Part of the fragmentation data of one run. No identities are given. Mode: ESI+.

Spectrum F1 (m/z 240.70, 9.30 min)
ProductMz:
56.0491 77.0386 83.0595 84.0436 84.9582 85.9716 86.0950 91.0519 100.0748 102.9682 103.0532 118.0632 120.0797 121.0832 129.0642 132.0401 132.0794 132.1006 136.0721 146.0582 148.9608 149.9617 150.9574 152.0528 153.8920 163.9845 164.9860 165.9818 168.9148 174.0056 174.0503 196.0614 196.1431 197.1263 218.0280 236.1693
I(rel):
38 21 149 143 33 121 126 23 50 29 139 75 824 69 23 20 23 28 69 127 780 125 150 31 23 1000 163 171 55 48 37 266 24 30 268 20

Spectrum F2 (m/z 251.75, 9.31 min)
ProductMz:
78.0127 86.0948 90.9013 92.9021 100.0740 104.9273 114.0896 119.9157 120.9232 121.9110 122.9188 125.0001 134.9453 136.9334 140.9403 142.9388 152.0341 152.8922 153.8912 155.8905 157.8876 168.9146 169.9154 170.9139 172.9113 174.0042 174.9083 176.0030 179.9606 189.9816 196.0611 197.0622 218.0311 219.0320 220.0283 234.0074
I(rel):
49 48 56 54 141 56 55 336 153 147 70 50 426 100 147 54 61 46 540 443 158 755 51 1000 599 251 132 46 47 55 779 62 663 108 145 446

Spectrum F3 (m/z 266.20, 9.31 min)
ProductMz:
56.0491 83.0598 84.0440 86.0960 87.0984 100.0746 101.0693 101.9489 101.9958 117.0202 118.0205 118.9227 118.9441 129.0644 132.1005 133.1027 133.9465 134.9421 135.0264 143.1158 152.0538 158.0588 165.9570 179.9606 180.9806 181.9522 182.9779 189.1198 196.0606 196.1415 196.9737 197.1269 198.1301 242.1476 243.1359 249.9796
I(rel):
69 288 682 1000 57 40 33 138 51 223 33 68 38 117 728 58 70 55 41 316 129 36 49 66 188 34 50 98 175 108 54 392 57 500 165 36

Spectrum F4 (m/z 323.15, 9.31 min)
ProductMz:
84.0438 86.0957 100.0750 101.9493 102.0537 119.0471 123.0422 130.0489 136.0733 137.0763 143.1161 147.0424 148.0586 148.9612 152.0546 152.9431 154.9399 163.9840 164.9864 165.0522 165.9812 170.9150 171.1103 172.9103 179.9619 182.0794 196.0602 202.0823 218.0302 234.0082 241.9973 247.1046 249.9781 251.9814 293.1113 296.0405
I(rel):
346 715 79 111 104 112 115 183 1000 82 877 72 312 144 71 368 138 545 78 413 107 162 81 106 326 447 463 98 339 248 151 406 127 191 107 100

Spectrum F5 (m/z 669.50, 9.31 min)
ProductMz:
86.0957 132.0999 136.0636 143.1160 148.0588 152.0544 173.1254 189.1210 196.0617 197.0648 198.0627 201.1205 218.0387 234.0150 235.0181 236.0142 242.1467 243.1315 251.9792 255.9977 260.1566 271.9713 293.1084 296.0428 318.1615 384.1734 391.1143 413.0846 414.0853 415.0821 429.0627 445.0336 447.0324 451.0432 608.1372 624.1145
I(rel):
51 57 52 65 57 89 56 65 1000 65 64 41 280 571 40 60 86 111 39 66 85 74 80 97 72 61 121 434 107 102 235 62 62 42 81 82

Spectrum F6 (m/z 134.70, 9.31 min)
ProductMz:
50.9722 55.9335 56.9636 57.9338 58.9875 59.9855 61.0088 62.0173 62.9895 63.9940 64.9851 72.9366 73.9732 74.9770 75.9803 77.0359 78.0118 81.9899 82.9903 83.9887 84.9582 85.9608 86.0944 86.9573 86.9705 88.9738 91.0041 94.0281 101.9954 102.9679 102.9950 103.9691 103.9933 104.9637 116.9078 119.0327
I(rel):
350 70 35 73 948 34 93 58 1000 49 75 184 121 315 117 40 111 273 488 39 119 102 36 96 46 46 49 59 125 107 56 34 80 83 42 43

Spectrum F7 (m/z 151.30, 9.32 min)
ProductMz:
55.9337 56.0494 57.9337 59.9288 61.0088 61.9261 62.0183 62.9884 70.9406 71.9270 72.9362 74.9361 78.0132 84.0426 84.9574 87.9050 100.9115 102.9269 102.9690 103.9385 105.9157 110.0325 116.9073 117.9143 119.9138 120.9210 124.9175 130.9507 132.9390 135.0282 135.9235 135.9476 136.0291 137.9227 137.9406 139.9387
I(rel):
173 62 313 150 119 36 33 133 39 49 1000 130 39 98 35 147 49 228 54 49 46 158 69 86 60 59 42 78 61 501 73 45 33 33 49 38

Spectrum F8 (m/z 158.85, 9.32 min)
ProductMz:
56.9643 57.9329 58.0639 59.9285 61.0099 62.0176 62.9888 63.9977 65.9932 79.0205 80.0220 81.0170 100.0742 119.9172 120.9236 135.9464
I(rel):
41 45 52 22 131 38 42 560 29 1000 34 39 38 87 36 28

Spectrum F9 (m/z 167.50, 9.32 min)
ProductMz:
57.9343 59.9300 62.9898 72.9593 77.0380 79.0211 79.0529 81.9887 90.0055 90.9020 91.0534 93.0687 102.0438 102.9178 103.0528 104.0560 118.0612 119.9154 120.0790 120.9239 121.0830 122.9169 135.9453 137.9408 148.9279 153.8897 163.9489
I(rel):
348 145 32 21 259 25 37 26 69 76 89 57 23 23 574 49 27 73 1000 173 76 66 55 21 25 66 25

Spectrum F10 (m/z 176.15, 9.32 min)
ProductMz:
55.9335 56.0494 56.9407 57.9331 58.9882 59.9284 61.0079 62.9878 70.0651 72.9363 74.0594 79.0193 100.9136 101.0021 101.9198 101.9479 101.9955 102.9288 104.0474 117.0212 118.9204 119.9158 121.9097 123.1146 130.0635 132.0417 132.9364 134.0304 134.9543 135.0269 135.9506 158.0568 161.0472 163.9811 174.0016 174.1459
I(rel):
67 83 98 61 49 33 47 50 52 83 471 190 45 1000 111 73 45 76 41 35 47 34 48 34 407 93 73 35 373 60 53 50 34 39 36 107

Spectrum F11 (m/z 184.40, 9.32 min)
ProductMz:
56.0493 57.9347 61.0104 63.9969 70.0644 79.0196 84.9569 86.0962 91.0521 100.0742 100.9914 101.9962 102.9119 102.9682 102.9951 103.9408 108.0279 109.0283 117.0201 118.9995 119.0475 123.0415 130.9501 131.9473 132.1003 136.0744 143.1141 144.9677 145.9738 147.0400 159.9881 174.0045 175.0053 176.0018 179.0014 181.9523
I(rel):
68 31 35 30 38 159 75 786 104 67 55 86 29 146 45 45 116 21 45 130 76 38 196 21 252 50 49 43 27 41 21 1000 107 43 63 53

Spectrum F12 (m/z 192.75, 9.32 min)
ProductMz:
56.0492 70.0647 79.0204 86.0960 87.0984 100.0744 108.0103 114.0902 118.9221 132.0998 143.1163 152.0360 174.0030 175.0037 176.0030 189.9807
I(rel):
46 89 24 1000 57 401 23 131 20 167 41 62 27 23 35 65

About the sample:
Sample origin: Brachypodium distachyon
Mass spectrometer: TripleTOF 6600
Preparation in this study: Root exudates analysed by LC-MS/MS SWATH acquisition on a TripleTOF 6600.
Material: root exudate
Method: LC-MS/MS SWATH, TripleTOF 6600
Dataset: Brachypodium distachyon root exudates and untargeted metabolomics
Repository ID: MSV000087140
